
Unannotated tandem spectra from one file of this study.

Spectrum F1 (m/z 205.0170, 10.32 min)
113.9637   999
131.9743   490
154.9903   240

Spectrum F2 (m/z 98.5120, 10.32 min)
56.9425   262
56.9650   535
57.9350   999

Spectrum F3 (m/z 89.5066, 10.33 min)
87.0041   999

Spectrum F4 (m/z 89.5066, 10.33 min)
87.0041   999

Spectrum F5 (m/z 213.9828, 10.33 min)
131.9298   437
149.9404   999
172.9565   209

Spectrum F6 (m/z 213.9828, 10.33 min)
131.9299   420
149.9406   999
172.9566   181

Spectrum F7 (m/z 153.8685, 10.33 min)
153.8684   999

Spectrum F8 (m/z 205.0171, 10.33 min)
113.9638   999
131.9744   498
154.9903   232

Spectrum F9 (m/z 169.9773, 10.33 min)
128.9509   999
146.9615   874

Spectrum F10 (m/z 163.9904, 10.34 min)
72.9371   242
113.9637   999
131.9743   491

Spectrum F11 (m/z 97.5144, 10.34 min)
56.9424   845
72.9371   999
90.9477   338

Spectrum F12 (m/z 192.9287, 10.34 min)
89.9257   104
90.9335   999

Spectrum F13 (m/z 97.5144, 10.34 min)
56.9424   812
72.9372   999
90.9477   329

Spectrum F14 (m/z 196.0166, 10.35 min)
83.9298   354
113.9637   999
118.9430   372
119.9509   387
125.9642   733
131.9510   422
131.9743   626
143.9748   388
149.9616   592
172.9774   887

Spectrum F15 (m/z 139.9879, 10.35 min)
57.9350   182
116.9719   999

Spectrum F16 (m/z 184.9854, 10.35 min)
109.0225   48
110.0201   758
111.0202   999
112.0178   401
113.0165   58
113.9635   83
138.9953   33
139.9879   320
141.9833   121
144.9821   36
154.9902   287
156.9906   83
158.9860   33
172.9563   56
174.9566   32
181.0143   81
182.9851   159
183.0098   31
184.9854   120

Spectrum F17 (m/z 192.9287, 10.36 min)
89.9256   108
90.9334   999

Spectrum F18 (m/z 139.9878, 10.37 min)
57.9350   189
98.9613   62
116.9719   999
139.9879   62

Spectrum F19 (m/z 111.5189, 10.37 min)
70.9418   133
88.0042   999
89.0019   945
97.0095   631
98.0072   578

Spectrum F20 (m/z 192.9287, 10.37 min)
189.9315   133
190.9284   495
192.9287   999

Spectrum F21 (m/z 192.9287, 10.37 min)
89.9256   101
90.9335   999

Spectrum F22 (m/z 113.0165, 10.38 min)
90.0008   999
99.0060   642

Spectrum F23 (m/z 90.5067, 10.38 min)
88.0043   999

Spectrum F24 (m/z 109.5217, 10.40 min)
87.0041   999

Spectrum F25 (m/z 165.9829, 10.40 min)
115.9641   66
142.9670   999
165.9828   95

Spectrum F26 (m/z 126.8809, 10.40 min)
126.8812   999
126.8909   144
126.9044   174

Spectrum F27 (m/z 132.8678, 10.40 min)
115.9206   112
132.8676   999

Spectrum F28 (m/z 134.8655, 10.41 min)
134.8655   999
134.8946   307

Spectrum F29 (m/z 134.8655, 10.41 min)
134.8658   999
134.8948   276

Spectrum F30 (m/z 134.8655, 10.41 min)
134.8654   999
134.8948   60

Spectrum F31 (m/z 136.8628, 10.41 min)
123.9020   272
125.8998   125
126.8809   242
127.8971   39
128.8781   159
132.8678   928
134.8654   999
136.8628   321

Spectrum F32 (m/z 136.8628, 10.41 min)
92.9198   65
108.8994   28
136.8627   999

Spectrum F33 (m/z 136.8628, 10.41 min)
136.8630   659
136.8917   999

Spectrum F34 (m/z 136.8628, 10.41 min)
136.8628   999
136.8910   125

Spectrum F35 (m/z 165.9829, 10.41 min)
115.9641   44
142.9670   999
165.9829   93

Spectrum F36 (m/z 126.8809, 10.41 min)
126.8812   999
126.8911   152
126.9040   147

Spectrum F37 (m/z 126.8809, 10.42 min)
123.9020   999
126.8810   905

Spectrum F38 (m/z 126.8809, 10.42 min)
126.8811   999
126.8907   140
126.9042   158

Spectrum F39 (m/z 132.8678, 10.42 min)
115.9207   19
132.8679   999

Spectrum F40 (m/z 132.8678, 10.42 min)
115.9208   365
132.8679   999

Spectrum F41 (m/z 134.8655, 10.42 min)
134.8657   999
134.8947   549

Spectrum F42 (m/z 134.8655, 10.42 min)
134.8657   999
134.8947   338

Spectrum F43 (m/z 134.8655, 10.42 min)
134.8656   999
134.8950   62

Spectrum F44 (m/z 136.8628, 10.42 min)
92.9199   60
108.8996   25
136.8629   999

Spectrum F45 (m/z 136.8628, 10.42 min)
136.8627   660
136.8915   999

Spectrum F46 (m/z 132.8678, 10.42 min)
115.9207   162
132.8678   999

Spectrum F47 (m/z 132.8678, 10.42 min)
115.9207   17
132.8679   999

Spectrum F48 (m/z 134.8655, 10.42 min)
134.8656   999
134.8947   432

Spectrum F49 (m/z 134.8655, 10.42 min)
134.8656   999
134.8946   329

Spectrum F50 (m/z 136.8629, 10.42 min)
92.9200   64
108.8997   28
136.8630   999

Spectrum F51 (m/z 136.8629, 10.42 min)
136.8630   672
136.8918   999
